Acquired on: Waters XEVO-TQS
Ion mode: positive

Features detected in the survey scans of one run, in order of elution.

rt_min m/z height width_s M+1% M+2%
5.64 369.836 1.6e6 34 - -
5.64 395.378 1.5e6 37 - -
5.64 520.010 1.2e6 56 - -
5.64 422.008 1.2e6 50 - -
5.64 782.445 1.2e6 70 - -
5.64 394.930 9.2e5 18 - -
5.64 349.863 6.9e5 24 - -
5.64 672.481 6.9e5 37 - -
5.70 348.711 2.8e6 21 - -
5.70 823.729 1.5e6 24 - -
5.70 394.866 9.2e5 62 - -
5.70 628.379 8.6e5 34 - -
5.78 395.122 1.7e6 59 - -
5.78 371.180 1.1e6 91 - -
5.78 305.052 1.0e6 21 - -
5.78 823.089 8.3e5 18 - -
5.78 421.752 7.4e5 21 - -
5.84 395.058 1.5e6 56 - -
5.84 334.179 9.6e5 32 - -
5.84 305.372 8.4e5 40 - -
5.84 796.143 7.6e5 24 - -
5.89 370.860 8.5e5 31 - -
5.89 674.017 7.4e5 53 - -
5.94 361.322 1.4e6 62 - -
5.94 345.190 1.2e6 19 - -
5.94 345.126 1.1e6 13 - -
5.94 303.708 1.1e6 56 - -
5.94 564.370 6.8e5 22 - -
6.00 136.040 1.5e6 56 - -
6.00 344.870 1.1e6 13 - -
6.00 162.289 1.0e6 25 - -
6.00 823.345 1.0e6 40 - -
6.00 564.050 8.4e5 32 - -
6.00 421.944 8.2e5 16 - -
6.05 395.314 1.2e6 69 - -
6.05 824.241 7.3e5 38 - -
6.10 360.874 2.0e6 28 - -
6.10 395.250 1.3e6 84 - -
6.10 798.255 1.2e6 65 - -
6.10 388.208 1.0e6 22 - -
6.10 721.319 9.9e5 22 - -
6.10 345.062 9.4e5 28 - -
6.10 358.569 8.8e5 25 - -
6.10 149.996 8.8e5 53 - -
6.10 769.196 8.0e5 46 - -
6.15 421.880 1.8e6 47 - -
6.15 371.244 1.1e6 91 - -
6.15 564.242 9.5e5 28 - -
6.15 359.722 9.2e5 38 - -
6.15 613.785 8.3e5 19 - -
6.15 783.341 7.0e5 32 - -
6.21 161.969 1.0e6 44 - -
6.26 139.945 8.9e5 65 - -
6.26 798.319 8.2e5 35 - -
6.26 366.763 6.9e5 25 - -
6.31 797.359 1.7e6 28 - -
6.31 797.423 1.0e6 41 - -
6.31 666.976 9.0e5 22 - -
6.36 797.487 2.4e6 25 - -
6.36 823.537 1.3e6 59 - -
6.36 811.120 1.1e6 28 - -
6.42 798.191 1.2e6 41 - -
6.42 672.033 7.9e5 28 - -
6.47 179.190 1.0e6 22 - -
6.52 278.997 1.0e6 28 - -
6.52 422.200 9.9e5 75 - -
6.52 395.122 9.8e5 28 - -
6.52 181.111 9.2e5 28 - -
6.52 366.827 9.0e5 38 - -
6.52 337.188 6.7e5 25 - -
6.58 304.668 1.6e6 57 - -
6.58 465.793 1.5e6 28 - -
6.58 178.806 9.8e5 35 - -
6.58 180.919 8.7e5 41 - -
6.58 178.870 7.8e5 22 - -
6.63 564.178 1.6e6 28 - -
6.63 361.450 1.3e6 38 - -
6.63 427.385 1.3e6 108 - -
6.63 178.998 1.0e6 60 - -
6.63 427.321 9.1e5 28 - -
6.63 797.551 8.5e5 38 - -
6.68 564.050 7.0e5 70 - -
6.68 449.725 6.6e5 25 - -
6.73 180.983 1.3e6 117 - -
6.73 564.434 8.0e5 19 - -
6.79 427.961 3.9e6 47 - -
6.79 428.089 3.3e6 101 - -
6.79 427.705 3.3e6 73 - -
6.79 427.897 3.0e6 92 - -
6.79 428.153 2.9e6 60 - -
6.79 427.513 2.4e6 82 - -
6.79 428.601 2.1e6 19 - -
6.79 394.930 1.4e6 28 - -
6.79 428.793 8.3e5 47 - -
6.84 428.025 3.9e6 51 - -
6.84 507.720 3.3e6 19 - -
6.84 507.848 3.2e6 104 - -
6.84 507.528 3.0e6 16 - -
6.84 507.592 2.6e6 28 - -
6.84 428.729 1.1e6 76 - -
